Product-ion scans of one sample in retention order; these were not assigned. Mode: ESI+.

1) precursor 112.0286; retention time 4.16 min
112.0276,999;99.0197,214;93.0208,155;84.0153,76;106.0257,71;97.0135,69;110.0133,60;86.9726,37

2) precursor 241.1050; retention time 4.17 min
241.1046,999;121.0389,175;153.0710,171;118.9838,162;164.0713,140;182.0332,126;170.0851,117;194.0021,117;172.0761,112;196.0450,103;185.0210,85;149.0666,81;184.9777,77;219.0857,72;194.0605,50

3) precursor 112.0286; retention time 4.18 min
112.0291,999;93.0208,107;99.0217,107;84.0144,71;97.0178,69;90.0170,67;109.0394,54;100.0406,52

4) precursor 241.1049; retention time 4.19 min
241.1087,999;131.0018,283;201.0601,245;202.1119,231;229.1454,155;239.0385,113;138.0912,108;192.9643,108;166.0150,99;105.0328,94;131.0541,94;91.0546,80;198.1152,80;212.9475,75;221.0358,75;147.9688,71;98.0634,66;185.0232,66;166.0500,57;200.0747,52

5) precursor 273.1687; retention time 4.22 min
273.1675,999;209.0266,119;218.0338,98;183.0605,90;202.0912,90;200.1287,87;241.1301,87;133.1003,81;166.0758,81;206.0364,75;177.1362,72;163.9661,70;255.2329,67;180.9984,64;142.9459,61;223.0666,52;240.9115,52;184.0654,41;248.9165,41

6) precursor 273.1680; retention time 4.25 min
273.1701,999;172.9523,166;104.1047,137;166.0045,137;256.0994,132;145.0751,128;148.1245,128;172.0985,128;239.0251,111;235.0687,107;129.0681,102;136.0055,102;246.9614,98;196.9913,90;123.0771,77;213.1150,77;226.9888,77;223.0303,64;170.9714,55

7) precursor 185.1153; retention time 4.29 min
185.1161,999;138.0279,135;163.1118,128;159.9656,124;141.0558,99;151.1047,99;149.0575,96;164.9852,96;90.9495,71;182.1183,53;181.1231,50

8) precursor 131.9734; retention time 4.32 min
112.0290,999;121.0330,619;113.9688,195;120.0162,155;131.9746,149;113.0286,116;109.0193,104;129.0286,104;93.0196,94;98.9748,76;86.0973,64;94.0237,61

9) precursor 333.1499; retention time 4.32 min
149.0605,999;333.1523,565;331.2256,245;281.0125,202;150.0658,158;279.0366,158;152.0656,153;154.1207,153;315.9752,153;175.0353,140;157.1207,136;160.1080,136;188.0353,136;299.0908,136;233.0363,131;198.0010,127;271.2434,127;240.9971,114;248.0079,114;252.9749,114;76.0207,110;197.0155,110

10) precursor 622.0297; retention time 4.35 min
622.0287,999;321.1321,155;540.0085,45;455.9911,37;243.9507,24;285.9507,21;351.9647,18;245.9398,17;371.9698,16;289.9479,16;346.1620,15;267.9371,15;477.9900,14;600.1224,14;185.0943,14;227.9545,14;322.1289,14;619.2808,13;212.9165,13;549.1612,13;558.0117,13;139.9906,12

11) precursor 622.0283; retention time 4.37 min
622.0305,999;321.1308,197;540.0044,130;558.0184,47;322.1346,36;120.0804,32;393.9627,32;477.9788,29;227.9260,23;291.9375,23;616.5612,22;248.9123,22;329.9520,22;619.2979,21;182.9816,21;228.9765,20;269.9392,19;469.1227,19;346.1562,18;285.9552,18;309.9528,18;373.1738,17

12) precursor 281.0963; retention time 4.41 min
113.0597,999;281.0961,186;263.1421,175;206.0327,172;86.0997,140;178.0670,140;227.1245,118;231.0956,118;247.0167,107;256.9408,107;224.9635,97;239.0423,97;113.0294,90;113.1351,90;202.9994,90;200.9684,86;279.0985,86;215.0130,82;221.1175,82;135.0267,75;141.0275,75;182.9486,75

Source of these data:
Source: Mus musculus
Mass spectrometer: maXis
Material: fetal liver
Treatment: saline, no Streptococcus
Dataset: CalTech murine model autism study 2nd set
Keywords: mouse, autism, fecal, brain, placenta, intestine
